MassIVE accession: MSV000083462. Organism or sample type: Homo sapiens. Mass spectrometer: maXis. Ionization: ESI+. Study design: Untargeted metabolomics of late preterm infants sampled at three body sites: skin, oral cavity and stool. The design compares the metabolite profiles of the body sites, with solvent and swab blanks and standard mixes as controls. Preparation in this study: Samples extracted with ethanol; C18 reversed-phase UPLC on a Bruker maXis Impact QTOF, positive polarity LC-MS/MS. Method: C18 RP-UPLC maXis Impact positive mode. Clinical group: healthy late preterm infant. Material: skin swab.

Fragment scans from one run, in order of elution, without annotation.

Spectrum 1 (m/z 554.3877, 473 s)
554.386/9999 552.380/289 551.868/180 551.642/206 551.381/378 89.066/214

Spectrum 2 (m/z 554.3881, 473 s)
554.388/9999 551.888/206 551.372/257 337.118/163

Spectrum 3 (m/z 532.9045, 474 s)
531.403/9999 530.392/548 117.095/744 87.045/558

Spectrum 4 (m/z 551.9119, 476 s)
550.384/3120 549.392/9999 549.310/880 133.090/704

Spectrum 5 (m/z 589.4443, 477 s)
589.447/7572 429.387/411 413.389/265 412.376/2739 411.374/9999 393.364/215

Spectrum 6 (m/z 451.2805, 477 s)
451.279/2356 449.314/9999

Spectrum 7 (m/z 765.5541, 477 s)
765.556/9999 763.494/391 452.283/671 451.279/3261 450.323/973 449.316/3178 449.218/280 338.118/288 337.114/1329

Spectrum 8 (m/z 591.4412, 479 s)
589.445/9193 588.441/226 430.371/269 429.383/544 413.380/541 412.377/3147 411.372/9999 411.304/396 393.361/269 337.115/286 213.168/255

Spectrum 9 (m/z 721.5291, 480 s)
721.526/9999 719.498/480 719.432/304 337.112/410

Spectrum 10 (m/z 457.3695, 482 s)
457.363/9999 455.364/3994 439.372/1203 437.354/619 422.363/1143 421.359/2470 403.336/297 299.213/222 283.215/314 215.148/256 187.153/245 177.133/225 175.152/371 149.135/227 149.064/392 135.119/256 133.106/279 123.051/225 121.102/334 105.037/236

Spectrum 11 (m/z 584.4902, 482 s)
567.468/6032 395.220/6983 371.241/5252 241.258/4580 177.118/5475 133.090/9999 85.102/6091

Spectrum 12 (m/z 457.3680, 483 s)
457.363/9999 455.362/1467 440.374/196 439.365/485 437.349/350 422.364/529 421.361/1051 215.149/324 149.062/274 147.125/203 109.106/276

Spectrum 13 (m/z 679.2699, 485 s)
677.502/1545 367.151/222 366.149/2093 365.146/9999 338.118/1008 337.115/4699

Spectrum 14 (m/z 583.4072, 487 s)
583.408/9999 581.895/114 581.419/119 581.367/204 581.322/177 580.912/148 580.386/266 337.112/148 267.170/145

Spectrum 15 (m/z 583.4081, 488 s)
583.408/9999 581.398/145 580.899/252 580.388/241 389.272/128 267.162/153 117.093/193 99.086/112

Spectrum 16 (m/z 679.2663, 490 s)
677.502/302 367.150/352 366.150/2046 365.146/9999 338.119/716 337.114/4775

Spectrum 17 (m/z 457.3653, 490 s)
457.363/9999 455.366/1972 439.343/284 438.349/303 437.354/1044 421.357/734 199.026/307 153.012/299 149.064/453 95.086/329

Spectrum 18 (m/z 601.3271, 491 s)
601.326/9999 546.265/459 545.262/1573 528.255/500 527.250/1533 502.281/128 501.273/437 500.261/372 499.256/1076 489.200/138 472.191/243 471.188/1088 453.182/89 445.207/230 444.196/101 443.193/338 427.199/188 425.187/86 415.123/114 397.106/98 371.131/141 369.120/97 365.146/203 317.109/88 316.109/417 315.106/3664 260.047/112 259.042/1466 241.030/91 215.051/126 213.033/106 197.081/104 180.074/97 179.073/1144 177.033/209 159.023/109

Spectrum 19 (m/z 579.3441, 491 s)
449.205/701 393.144/538 375.133/478 337.077/304 319.066/1443 293.123/446 291.073/399 281.014/317 275.076/293 264.005/1135 263.002/9999 245.995/212 244.992/1948 237.059/886 236.011/274 235.007/3571 219.012/794 216.996/726 199.006/856 191.014/262 180.994/4245 162.983/759 152.999/567

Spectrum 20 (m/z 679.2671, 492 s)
677.494/320 677.429/252 367.153/283 366.149/2425 365.146/9999 338.114/892 337.114/4834

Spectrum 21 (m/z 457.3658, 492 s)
457.364/9999 455.367/316 437.352/551 421.358/372 217.042/440 199.030/2697 171.032/352 153.024/763 149.061/308 127.042/643

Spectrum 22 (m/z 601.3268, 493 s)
601.326/9999 546.266/496 545.262/1454 528.256/462 527.252/1554 502.277/112 501.270/466 500.258/237 499.256/1036 489.199/123 472.191/207 471.188/961 445.206/219 444.198/98 443.193/400 427.197/183 415.123/100 397.115/100 371.133/143 369.118/99 365.148/93 333.114/98 317.112/95 316.109/557 315.106/4060 287.112/95 260.044/122 259.041/1452 241.030/130 215.050/120 213.035/89 197.084/123 180.075/149 179.073/1173 177.033/302 159.021/123

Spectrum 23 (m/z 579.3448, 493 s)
449.206/794 393.142/621 375.129/584 337.078/225 319.066/1495 293.122/367 291.070/428 281.014/387 275.077/321 264.006/929 263.002/9999 244.992/1859 237.059/886 236.010/337 235.007/3591 219.011/944 216.995/716 199.006/936 191.016/323 181.997/246 180.995/5063 162.984/781 152.999/720

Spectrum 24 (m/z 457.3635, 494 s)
457.360/9999 455.371/354 217.040/632 199.029/2130 181.022/417 171.029/302 153.024/699 149.065/453 127.041/981

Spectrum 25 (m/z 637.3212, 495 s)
637.321/4367 583.264/696 582.260/3169 581.258/9999 526.197/864 525.194/3191 469.130/554 394.099/521 393.097/3147 338.037/327 337.033/2147 295.116/204 239.054/343 147.121/538

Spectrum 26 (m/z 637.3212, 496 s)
637.323/3689 583.264/708 582.260/3447 581.257/9999 526.198/1005 525.194/3264 469.129/723 394.101/621 393.097/4143 338.038/385 337.033/3039 295.118/270 239.052/382 147.120/795

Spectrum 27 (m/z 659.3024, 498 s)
659.301/9999 657.477/1161

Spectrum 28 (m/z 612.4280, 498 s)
612.428/9999 610.433/143 609.923/132 411.375/143 389.182/153 337.113/212 333.124/188 315.102/221 269.140/219 180.993/251 117.093/146

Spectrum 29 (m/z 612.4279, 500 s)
612.428/9999 610.425/93 609.926/120 609.430/102 609.353/233 563.388/192 561.254/127 505.345/104 447.313/119 417.253/96 389.261/131 389.178/99 315.104/225 283.271/137 269.145/171 265.125/113 259.044/99 180.995/176 175.137/122

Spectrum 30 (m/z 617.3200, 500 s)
617.320/9999 615.450/639 615.391/492 614.438/948 613.935/1460 561.258/1409 558.029/1936 544.245/498 543.250/597 540.018/4807 515.255/425 487.184/690 478.003/1936 476.004/1284 457.996/597 455.998/1054 431.111/326 415.979/476 413.994/412 393.981/690 389.179/1750 373.978/345 353.961/393 351.148/438 337.108/348 333.117/639 331.962/677 331.097/613 316.108/406 315.106/3369 275.036/485 270.152/415 269.144/2035 259.040/971 179.072/1076 167.071/396
